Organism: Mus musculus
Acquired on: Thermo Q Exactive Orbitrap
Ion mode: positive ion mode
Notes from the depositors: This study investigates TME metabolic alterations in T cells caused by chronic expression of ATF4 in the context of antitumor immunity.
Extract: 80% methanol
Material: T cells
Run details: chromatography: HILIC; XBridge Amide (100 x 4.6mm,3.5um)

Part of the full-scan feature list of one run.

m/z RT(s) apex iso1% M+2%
289.186 852 2.7e4 - -
154.122 852 2.0e4 - -
166.081 854 6.1e4 - -
118.093 854 1.7e4 - -
213.113 858 2.5e4 - -
147.055 858 1.8e4 - -
231.143 859 6.0e4 - -
173.165 859 3.6e4 - -
202.143 859 2.4e4 - -
180.102 859 1.9e4 - -
98.919 859 1.8e4 - -
211.107 861 3.1e4 - -
140.001 861 1.8e4 - -
228.232 861 1.7e4 - -
251.150 863 2.2e4 - -
229.202 863 2.1e4 - -
161.111 863 1.7e4 - -
133.069 863 1.7e4 - -
175.131 864 2.6e4 - -
182.031 864 2.2e4 - -
153.066 864 2.2e4 - -
192.159 864 2.0e4 - -
244.119 864 2.0e4 - -
545.980 866 1.4e5 - -
561.953 866 8.5e4 - -
203.139 866 7.4e4 - -
146.172 866 4.5e4 - -
567.962 866 4.2e4 - -
583.936 866 4.2e4 - -
195.076 866 2.7e4 - -
586.992 866 2.6e4 - -
184.133 866 1.8e4 - -
146.159 868 5.2e4 - -
562.992 868 4.6e4 - -
191.118 868 2.2e4 - -
581.003 868 1.9e4 - -
161.071 868 1.7e4 - -
225.134 871 2.2e4 - -
198.149 871 1.7e4 - -
133.099 873 1.2e5 - -
